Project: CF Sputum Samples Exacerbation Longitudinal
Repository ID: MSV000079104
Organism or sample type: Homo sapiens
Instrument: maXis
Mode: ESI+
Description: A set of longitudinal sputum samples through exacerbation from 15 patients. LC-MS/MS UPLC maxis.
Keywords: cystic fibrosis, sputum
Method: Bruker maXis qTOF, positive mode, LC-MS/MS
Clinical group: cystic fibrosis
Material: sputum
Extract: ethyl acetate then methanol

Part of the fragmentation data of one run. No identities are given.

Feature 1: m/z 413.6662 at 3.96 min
129.0665 21
130.0514 33
146.1188 26
229.1219 40
243.1227 20
278.1271 23
292.2219 16
334.8653 19
335.1483 100
340.1371 20
352.8788 18
370.8810 31
388.8955 17
392.6592 53
394.2043 15
405.1555 21
405.6729 20
413.6702 48

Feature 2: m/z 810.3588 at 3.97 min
107.9638 15
243.1741 24
336.2152 15
339.2069 15
448.1768 15
503.2552 17
505.8123 18
579.8331 15
595.4058 16
618.2408 20
646.7131 17
651.9163 17
677.1255 16
698.4302 16
702.9819 20
725.1151 16
800.1235 15
810.3593 100

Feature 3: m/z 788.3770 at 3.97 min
124.0745 25
146.1156 42
240.1102 28
360.1156 33
370.0882 43
388.1018 63
389.0990 38
446.2702 34
473.1937 36
501.1948 62
502.1947 41
503.1972 25
572.2262 100
573.2328 36
574.2491 32
574.7692 29
602.7222 30
643.2503 32

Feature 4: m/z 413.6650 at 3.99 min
146.1200 54
257.1795 40
301.1466 55
311.1348 36
319.2577 39
335.1494 66
340.1285 66
352.8818 48
355.1926 39
359.8701 37
370.8408 45
370.8834 100
371.8788 41
386.9085 40
388.8895 52
392.6682 57
393.1557 61
404.6675 41

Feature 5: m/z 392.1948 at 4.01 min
170.0630 49
171.1151 50
207.1220 48
221.1517 51
256.1049 100
291.1580 54
293.9835 48
294.9056 50
296.8946 82
304.1916 50
304.3791 57
312.9132 67
332.6521 53
332.6921 61
336.1505 67
358.1739 50
388.8526 51
392.1930 62

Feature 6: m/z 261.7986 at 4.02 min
117.0583 26
124.9759 28
128.0406 27
130.0678 43
143.9993 32
159.0503 29
159.0946 35
170.0642 44
199.0928 29
200.9303 49
218.9389 100
223.9484 27
236.9490 100
237.9524 26
244.9150 27
248.1074 29
254.9693 36
257.1189 27

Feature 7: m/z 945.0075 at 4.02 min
186.0752 59
252.1362 72
305.1330 71
419.4260 63
581.3232 84
588.7762 100
594.3137 75
734.5239 90
764.9241 61
781.4704 73
783.4689 70
809.7676 78
812.3124 88
838.8446 73
843.2946 78
846.1810 67
941.4172 63
943.4150 61

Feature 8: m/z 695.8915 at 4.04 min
166.0875 91
240.1019 43
258.1144 28
265.1589 100
266.1590 39
329.1776 28
357.1812 63
358.1844 32
393.2536 84
394.2567 41
428.2188 72
434.6962 27
506.3374 26
527.2930 64
563.8151 33
564.3233 31
600.3438 24
614.3193 47

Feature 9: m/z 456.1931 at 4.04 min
159.0935 36
255.0583 27
289.1207 29
311.1629 28
320.1565 30
333.2295 27
341.1083 29
344.9602 28
348.8783 30
354.1731 28
359.1758 27
359.9192 28
374.9183 27
377.6728 42
383.6556 100
406.6557 28
450.4379 28
456.1960 48

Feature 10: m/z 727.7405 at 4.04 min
141.1065 21
187.1483 100
200.1118 22
214.1318 20
215.1439 52
229.1576 25
277.1185 18
330.1652 22
366.7056 17
393.2053 19
419.7440 17
510.8018 19
572.2146 18
591.2949 17
605.3047 18
635.2604 18
639.1387 22
679.6085 18

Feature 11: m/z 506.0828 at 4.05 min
120.0803 67
187.1461 100
231.1171 37
243.1419 39
304.1465 40
350.8997 38
369.2214 39
386.1768 42
388.9032 43
403.8047 51
409.8622 41
414.2170 39
427.1853 42
429.1950 37
441.2310 58
458.8911 40
465.0422 38
488.3131 46

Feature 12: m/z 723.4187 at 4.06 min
187.1409 63
212.1009 68
214.1143 52
215.1390 97
230.1191 60
317.1836 100
340.6857 52
404.1848 50
455.7885 60
468.2365 56
524.2745 71
580.4035 59
584.1638 52
589.7183 54
625.2926 60
626.7516 51
637.6151 52
694.8058 52

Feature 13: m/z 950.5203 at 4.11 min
116.0714 99
210.9576 30
479.7749 34
518.2866 39
572.3106 30
583.7935 31
601.8248 31
729.4034 100
730.3882 90
730.4202 97
815.6681 32
833.6822 34
838.2338 33
855.9990 31
876.4603 61
877.4622 34
877.5040 35
885.8221 33

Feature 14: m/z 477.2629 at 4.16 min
132.1037 23
159.0950 34
159.1156 100
160.1121 16
173.1325 12
286.1740 12
322.9095 13
336.1933 13
340.0835 13
358.6894 13
373.1865 12
375.6966 12
378.3906 12
398.4516 13
428.1711 17
464.8706 14
468.2466 20
469.2448 13

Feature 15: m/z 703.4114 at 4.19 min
102.0541 28
120.0814 25
144.1201 27
229.1154 26
263.1422 100
264.1451 63
328.1862 72
329.1926 40
376.1873 53
376.2275 28
441.2737 56
442.2787 29
489.2742 35
507.8195 26
606.2354 27
644.0170 45
651.8045 28
703.4145 26

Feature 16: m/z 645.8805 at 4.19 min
120.0830 33
201.1254 29
278.1522 32
372.7019 32
396.6778 31
459.2621 32
471.1764 29
472.8125 29
477.8631 32
491.5332 29
507.2680 32
519.3292 31
525.3651 41
549.6987 33
561.0864 32
584.6642 29
607.6425 30
644.0173 100

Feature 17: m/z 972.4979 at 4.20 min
401.2971 41
546.2559 31
572.2146 42
643.2775 31
730.8231 38
756.3449 100
763.2132 39
773.6954 31
811.3597 36
819.6517 38
833.5213 36
842.0988 32
855.4124 55
856.4191 57
927.2977 36
937.8240 33
943.9653 31
957.6316 34

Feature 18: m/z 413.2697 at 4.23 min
115.0537 45
115.0900 42
256.8854 41
276.8976 48
292.9061 57
309.1860 44
310.9155 53
316.8661 60
318.8489 69
332.8718 63
336.2043 59
345.6628 41
350.8766 64
365.8638 43
368.8890 51
370.8830 100
389.9130 40
392.2350 39

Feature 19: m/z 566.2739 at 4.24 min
316.1432 38
319.1226 42
398.1617 48
430.3544 44
434.7184 42
436.2204 40
438.3220 38
441.7328 37
442.5070 47
453.8530 36
477.2369 36
483.3387 38
500.3485 38
506.2567 100
506.7394 43
507.5190 39
531.2478 40
549.7723 46

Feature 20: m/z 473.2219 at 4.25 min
130.0672 80
135.0083 31
229.1554 53
326.6583 34
327.1522 31
370.8945 36
383.6754 46
393.3631 30
404.1949 41
404.6926 69
406.6960 30
413.1991 100
413.2714 31
413.7079 64
414.1968 39
414.7032 30
431.8858 30
448.8554 40

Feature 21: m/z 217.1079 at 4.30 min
116.9313 45
120.0748 53
125.9839 55
131.9730 47
134.9435 72
152.9555 46
157.9353 47
162.9721 46
163.9772 50
173.9331 45
182.0226 45
182.9366 64
184.9259 63
190.9031 43
192.0570 43
200.0036 47
212.9205 100
214.9101 53

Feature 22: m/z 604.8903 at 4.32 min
132.1011 24
135.0013 32
201.1198 25
229.1560 100
259.1590 25
328.2529 25
371.2165 27
420.9191 25
436.5114 29
480.1150 24
496.7846 25
500.2283 29
509.9879 29
511.7558 27
542.7821 24
575.1318 28
586.8076 25
602.8345 27

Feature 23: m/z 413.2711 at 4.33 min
241.9362 41
274.8932 31
276.8811 28
284.8725 44
292.9036 100
299.8579 36
310.9160 29
311.9392 29
316.8595 29
319.8661 31
326.9417 28
329.8883 45
348.8672 30
352.8788 44
354.1881 30
368.8966 70
370.8891 49
388.9089 28

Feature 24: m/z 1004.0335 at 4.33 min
107.9700 39
135.0013 50
192.0460 46
423.6879 56
452.2306 43
515.2825 38
641.8333 42
685.0306 59
783.1793 48
794.3693 36
804.6278 46
826.7951 36
854.6602 40
885.8103 50
944.0021 100
944.0592 60
944.9910 45
985.1277 39

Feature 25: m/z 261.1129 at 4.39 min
124.9713 28
134.9779 28
161.9700 28
163.9594 30
170.9731 27
182.9205 27
182.9795 33
191.9467 29
200.9297 100
201.9244 35
206.9387 32
208.9294 31
218.9394 33
221.9278 39
230.9309 59
231.9316 28
234.9516 44
236.9476 97

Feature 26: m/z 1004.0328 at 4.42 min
126.0598 37
217.1449 38
261.1299 36
283.1854 22
328.1952 34
341.2222 32
342.1971 23
552.8154 25
565.2614 30
717.9197 33
821.7726 29
832.6252 31
917.9460 27
929.3412 23
943.9883 100
944.9972 43
1000.4156 22
1001.5804 26

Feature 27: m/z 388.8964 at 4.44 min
148.0772 43
149.0251 100
215.9471 38
254.8804 34
255.8981 38
261.9120 37
263.8900 35
276.8756 37
298.9006 36
300.9099 37
305.0114 38
305.1434 44
305.8496 38
328.8842 37
329.8790 54
350.8774 35
354.8910 46
368.8832 40

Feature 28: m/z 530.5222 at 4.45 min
229.1509 100
257.0296 53
258.1443 52
269.2514 50
270.1895 52
339.3866 51
341.7334 59
394.8012 49
428.8447 52
431.2343 50
441.8834 57
442.6619 49
451.9937 49
498.5072 61
506.8167 63
508.3084 51
508.5283 61
521.0132 67

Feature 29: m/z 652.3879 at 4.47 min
120.0792 23
215.1348 25
229.1551 100
261.1177 24
318.1244 24
368.1629 26
372.1703 23
459.2749 27
459.3474 31
461.5125 26
493.1318 25
508.8605 24
517.2542 29
539.8048 29
574.8026 31
575.6617 26
587.8156 24
649.3628 23

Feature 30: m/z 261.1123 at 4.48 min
88.9511 25
92.0580 25
123.9305 27
133.9789 24
152.9309 24
152.9546 52
163.9644 27
183.9353 30
200.9214 50
200.9505 26
218.9407 64
219.9301 29
230.9295 27
234.9489 42
236.9511 100
252.9491 24
253.9376 26
254.9615 56

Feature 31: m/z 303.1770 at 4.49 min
102.0372 100
125.0741 79
125.9392 70
144.0832 96
198.9089 73
201.1819 82
206.8848 67
221.9294 71
222.9221 64
226.9426 58
230.9355 66
232.9238 60
250.9367 61
253.9439 63
255.8535 93
260.9273 62
263.9050 85
290.9034 60

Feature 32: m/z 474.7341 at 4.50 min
134.9990 21
296.1817 19
296.8774 20
320.9170 23
338.6824 20
345.6728 25
346.6674 74
347.1667 44
401.8156 19
402.1986 22
409.1729 19
413.2708 19
414.2252 20
418.1946 100
418.6959 53
420.1823 29
456.1964 21
474.7366 95

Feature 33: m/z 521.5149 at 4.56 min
287.1646 37
312.9524 41
340.4139 35
385.3911 37
386.4778 45
390.9433 38
395.9845 44
403.0333 35
404.3808 35
424.4725 37
442.4900 85
443.0262 35
451.4928 40
451.5044 51
457.3236 39
480.4925 71
498.5101 100
499.0028 53

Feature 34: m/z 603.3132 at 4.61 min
144.1201 57
215.0822 52
215.1516 43
216.0962 67
216.1401 48
229.1567 100
244.0831 45
326.1829 49
465.9440 45
467.3928 56
467.8447 50
470.3707 45
480.5294 44
488.2823 57
505.0695 48
509.7992 53
510.8018 48
603.3184 52

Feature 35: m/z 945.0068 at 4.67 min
186.0887 19
205.1020 23
244.1422 25
277.1229 26
314.2176 20
321.0988 19
326.2116 20
392.1838 29
454.8542 29
757.1718 21
806.6275 29
820.3014 21
823.4565 28
831.4312 24
840.3151 23
843.3177 29
850.5923 23
944.9978 100

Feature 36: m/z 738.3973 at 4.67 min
120.0836 100
218.1461 50
245.1352 39
261.1492 37
301.2173 52
428.1855 42
442.2098 34
472.2415 33
564.3060 35
567.2599 36
586.2918 57
588.7134 32
593.4310 70
642.8104 36
645.0339 34
655.4323 39
683.5469 41
696.9846 37

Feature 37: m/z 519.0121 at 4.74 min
149.0013 38
157.0836 35
160.0911 39
272.1198 38
395.8776 40
411.4956 40
416.1311 35
427.8190 37
433.4937 39
442.5070 47
442.9969 42
447.3724 40
451.4930 60
451.9988 41
479.1474 37
498.4974 100
499.0228 46
499.1206 38

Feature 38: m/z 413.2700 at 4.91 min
162.1094 34
187.0701 34
204.9395 35
274.8941 52
292.9184 36
311.2155 32
332.8716 55
334.8603 48
336.8926 38
341.9137 32
350.8821 32
352.8833 39
359.1833 32
367.8766 35
370.8869 100
371.9032 35
384.8990 37
388.8880 33

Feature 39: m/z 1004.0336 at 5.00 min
134.9990 16
181.9474 16
226.1279 18
240.1379 19
326.0714 14
456.3155 14
506.2331 17
696.7167 20
820.2045 20
821.6643 16
828.8107 16
840.0844 25
845.6311 25
858.7437 19
887.7127 17
921.9904 17
944.0046 100
945.0092 30

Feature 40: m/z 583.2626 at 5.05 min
112.0929 45
130.0664 42
135.0522 47
253.1105 50
271.1128 40
295.1140 42
297.1278 100
298.1269 46
302.1160 44
331.2271 41
337.1976 45
359.8689 40
360.8676 40
361.3705 41
407.4763 42
492.8401 43
525.3560 40
583.2658 62

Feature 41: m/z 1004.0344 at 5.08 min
184.1175 30
253.1200 28
316.1149 24
547.2657 26
627.8582 37
676.7321 29
710.2137 24
731.3719 32
799.6282 31
841.6599 24
842.6937 32
843.5836 24
856.6746 26
891.6781 49
944.0045 100
944.9992 70
956.5295 31
990.0812 31

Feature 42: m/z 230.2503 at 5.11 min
95.0842 42
134.0526 42
134.9643 40
140.0352 53
140.9177 87
149.0742 66
150.9169 100
155.9184 32
155.9731 30
166.9247 47
173.9357 65
178.9532 66
185.9992 51
191.9412 39
194.9211 83
195.9378 70
212.9220 33
213.0353 24

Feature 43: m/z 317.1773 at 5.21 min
93.0690 41
111.1194 58
131.0579 63
134.9416 100
140.9207 83
141.9257 41
149.0596 52
185.9123 44
201.8741 43
207.8932 47
225.0368 44
238.9305 47
242.9030 41
260.8630 55
261.0881 49
269.9213 45
279.9128 47
296.9128 45

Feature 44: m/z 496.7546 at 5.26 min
217.1918 25
219.1231 22
238.0454 29
382.8285 34
396.9990 27
398.8477 29
400.3528 23
401.8635 34
403.7185 33
408.3687 26
412.2182 31
441.4317 24
466.8036 23
476.2373 29
476.7389 43
485.2449 100
485.7548 43
486.2439 30

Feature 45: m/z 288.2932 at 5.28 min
106.0873 100
129.1056 36
176.9143 42
179.9289 34
183.0659 32
189.0050 36
190.9224 45
197.0146 35
216.9405 33
228.9197 31
233.9333 34
239.8974 42
242.9030 38
246.9096 39
249.8944 34
253.8805 35
270.9097 52
288.2922 43

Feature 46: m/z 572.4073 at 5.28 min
129.1023 100
153.1057 20
273.1582 21
306.1873 21
378.3132 20
383.1713 21
384.8756 20
389.8108 26
443.0975 20
446.9768 30
450.8435 21
451.2112 21
455.3467 20
465.3547 29
483.3547 30
490.4484 20
501.3596 20
572.4108 22

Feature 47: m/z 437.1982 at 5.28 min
119.0911 22
133.1026 18
139.0009 19
168.0157 19
287.0298 19
301.8358 18
327.8960 23
332.9135 19
335.0339 19
337.8923 17
340.8437 27
352.8784 21
357.8607 20
360.8903 19
362.2109 21
388.8330 18
435.2690 19
437.1969 100

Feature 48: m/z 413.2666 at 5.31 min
119.0863 50
214.9218 42
256.8828 43
306.9469 43
308.8712 44
314.8564 53
316.8558 94
317.8582 61
318.8845 45
319.1582 46
334.3349 47
334.8626 66
352.8747 97
368.8912 100
370.8843 53
371.9113 53
378.2629 43
379.0258 49

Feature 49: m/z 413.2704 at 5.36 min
187.1082 34
226.0261 36
239.9838 36
256.8813 38
274.8912 69
300.8996 39
321.2165 34
323.3996 41
331.4047 43
332.8940 64
334.8657 100
352.8777 65
353.8745 35
356.9088 42
357.8720 36
370.8864 100
372.8794 37
374.8720 34

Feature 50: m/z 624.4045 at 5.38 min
136.0764 13
169.0103 11
198.0299 15
379.2622 14
409.2097 13
411.9963 13
428.3255 12
437.2019 11
444.3333 11
462.8560 16
475.9986 14
478.8730 11
501.8142 14
526.9584 12
540.0082 13
558.0219 14
606.3655 13
622.0391 100

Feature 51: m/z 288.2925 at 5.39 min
102.0929 100
106.0889 76
114.9534 35
154.9879 44
156.9564 40
160.9232 30
179.0037 34
206.9788 35
229.9326 39
230.9338 35
236.9075 32
239.9468 36
242.8038 40
244.2613 49
246.8958 31
270.2800 71
286.2548 31
288.2921 95

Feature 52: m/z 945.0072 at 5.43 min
101.0733 89
120.0814 91
229.1305 75
258.1136 53
276.1696 65
322.2911 71
343.2030 48
660.8801 61
715.7084 76
775.7228 47
788.1888 51
792.4353 47
795.3344 64
826.6807 65
861.8492 55
879.6432 48
906.4534 51
945.0063 100

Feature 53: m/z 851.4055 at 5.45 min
129.1035 17
253.1073 11
277.1129 10
279.1176 9
340.1459 11
437.1981 100
438.2029 27
452.2560 10
602.8590 12
655.3406 13
671.2914 11
720.7594 9
763.1198 12
764.3628 10
775.4125 9
838.3951 14
842.1392 16
848.6606 10

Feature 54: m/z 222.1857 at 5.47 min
116.9303 35
122.9457 31
125.9906 18
132.9328 21
134.9441 100
135.9441 20
140.9591 39
158.9721 29
159.9753 29
160.9661 19
162.9391 19
170.9616 31
171.0813 20
174.9872 21
176.9827 36
199.9192 20
208.9419 24
209.9413 20

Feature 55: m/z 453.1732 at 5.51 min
155.0746 50
249.1336 46
267.7285 44
294.9295 43
316.8478 44
328.8770 43
340.0138 40
341.2333 43
342.8233 53
344.2509 43
345.9034 46
352.8798 42
354.8776 41
368.9079 42
370.8889 70
408.3888 55
409.1763 100
410.1842 55

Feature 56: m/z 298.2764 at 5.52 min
97.9939 52
135.0453 70
145.1014 47
158.9296 100
170.9303 49
177.9110 49
186.9227 49
194.9101 55
212.9235 89
214.9188 86
216.9572 58
228.9287 49
237.9318 47
245.1196 49
246.9395 57
259.0853 50
260.2398 50
269.0392 51

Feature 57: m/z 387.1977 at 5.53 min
147.1173 7
175.0180 100
181.0282 8
193.0264 19
227.0482 11
231.0785 13
245.0667 8
256.8828 11
267.9305 8
268.8891 8
275.0723 16
276.8943 7
296.3667 8
300.8996 9
307.8961 9
311.8900 8
331.1304 29
332.1454 10

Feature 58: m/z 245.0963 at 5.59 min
98.9759 38
107.0860 43
110.9762 34
124.0413 14
124.9895 14
133.1049 24
135.0806 100
136.9925 20
141.0396 13
148.9649 14
155.0003 19
170.9642 14
172.0641 15
178.8946 14
192.9241 15
209.0488 20
223.9991 15
231.9392 16

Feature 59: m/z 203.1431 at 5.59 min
112.9944 35
133.9812 51
140.9127 33
140.9647 38
141.9636 33
142.9875 41
145.0223 50
152.9875 53
155.9532 30
158.9248 58
159.9677 38
160.9787 36
161.9751 49
165.9762 53
173.9357 100
177.9801 37
191.9357 38
193.9427 45

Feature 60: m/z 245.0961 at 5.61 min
98.9756 43
107.0863 59
110.9759 23
119.0872 25
126.9723 17
133.0464 15
135.0807 100
146.0499 21
155.0011 15
156.0445 31
159.0009 18
160.0497 13
169.0532 19
173.0132 29
178.0594 14
185.0155 13
209.0484 15
221.9240 32

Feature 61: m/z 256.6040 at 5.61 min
98.9757 44
107.0859 29
110.9759 20
124.9910 28
135.0823 100
138.0359 27
140.9868 56
141.0421 27
152.9539 16
155.0033 21
169.0587 15
173.0163 16
210.0250 21
212.9297 15
216.0582 15
223.0350 16
230.9400 15
234.9423 31

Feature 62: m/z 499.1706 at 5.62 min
124.9917 50
143.0039 23
144.9839 17
185.0129 51
203.0287 29
233.0538 19
251.0594 20
259.0628 16
260.0729 16
261.0816 18
277.0774 34
307.0899 15
337.0953 22
437.1950 100
438.2018 22
453.1609 36
489.1854 16
499.1689 26

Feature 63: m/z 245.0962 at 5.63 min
98.9755 31
107.0857 49
120.0836 32
128.9852 39
132.0302 30
134.0273 32
135.0818 100
140.9868 38
141.0345 34
159.0227 31
165.9249 31
165.9916 33
181.0667 33
188.1114 34
191.0764 30
212.9162 32
217.0569 46
230.9349 74

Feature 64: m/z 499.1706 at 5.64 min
98.9735 24
124.9930 30
142.9998 23
185.0151 54
203.0209 29
231.0158 25
259.0660 38
270.0816 19
277.0827 30
307.0795 25
319.0853 21
354.8814 22
365.0914 25
388.8605 19
437.1977 100
439.2076 19
453.1621 32
454.1669 22

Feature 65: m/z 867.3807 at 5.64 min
137.0649 5
215.1436 6
265.1168 5
385.2622 6
438.1887 7
438.2762 6
453.1737 100
453.9718 5
454.1789 28
454.2188 7
455.1743 12
458.0176 5
528.2475 7
532.2758 7
589.3655 7
657.7986 5
674.7455 6
776.0277 8

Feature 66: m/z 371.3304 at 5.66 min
165.0186 20
198.9608 14
206.9989 14
212.2343 15
216.8693 14
219.9606 16
221.0303 15
232.9420 20
233.0575 14
268.2677 100
269.2699 22
300.8996 31
306.9167 18
327.8780 15
328.8842 25
331.9121 17
336.8634 14
346.8739 14

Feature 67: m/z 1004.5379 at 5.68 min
120.0618 19
283.1320 63
284.1356 24
295.1119 19
394.1811 24
398.1815 17
412.1943 18
414.1714 100
415.1742 17
511.3192 20
513.2488 37
514.2461 22
701.3011 24
749.4318 19
881.6216 19
907.3883 19
944.0107 34
945.0295 24

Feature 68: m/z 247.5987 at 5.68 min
98.9762 45
105.0269 19
107.0858 100
108.0892 22
110.9754 25
112.9912 26
115.0345 18
123.0353 18
128.9882 19
134.0319 32
135.0815 82
136.0845 22
140.0329 18
143.0065 19
158.9966 20
178.0571 23
203.0257 24
209.9471 18

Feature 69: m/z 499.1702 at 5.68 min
124.9904 39
180.0250 28
203.0209 31
209.0439 48
229.0401 26
233.0480 44
245.0573 27
251.0609 28
275.0613 35
277.0838 39
293.0731 39
303.1318 28
343.3283 30
366.1951 31
411.4714 32
437.1997 100
438.2019 59
439.1949 33

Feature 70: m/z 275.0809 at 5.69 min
91.0582 25
107.0871 36
120.0923 25
122.0412 27
134.9440 45
135.0814 100
147.0401 27
149.0378 25
160.0433 29
169.0528 49
178.0580 28
180.9508 33
188.9722 26
218.9434 26
230.9304 34
231.9392 30
235.9497 29
261.9281 27

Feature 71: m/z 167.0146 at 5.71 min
104.0116 42
108.0796 28
112.0297 26
121.0298 34
121.0867 28
133.9098 28
133.9805 100
134.9435 62
138.9493 38
152.9555 34
154.9879 39

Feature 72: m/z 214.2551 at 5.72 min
115.0558 40
115.9670 50
116.9378 40
125.9414 37
133.9443 41
140.9907 39
150.9536 37
155.9234 100
156.9624 45
158.9323 44
165.0059 43
183.9151 43
184.9394 39
186.1158 38
191.9412 38
193.9399 40
194.9112 42
200.9482 52

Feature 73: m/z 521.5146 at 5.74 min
184.0797 37
279.0711 42
339.2803 47
393.8804 38
395.4832 39
395.9924 38
405.8539 43
424.2986 41
433.9787 39
437.1936 57
442.4939 45
447.4398 51
451.5037 45
480.2154 37
480.4890 50
498.4895 81
500.8161 48
507.5000 100

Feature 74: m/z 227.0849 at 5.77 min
88.9511 25
107.0870 43
110.9737 38
115.9627 27
117.9601 27
135.0807 100
141.9779 31
143.9984 43
156.9265 28
166.9776 25
173.9296 27
179.9316 29
183.9556 24
187.0075 36
191.9440 31
192.1150 27
198.9412 25
200.9462 25
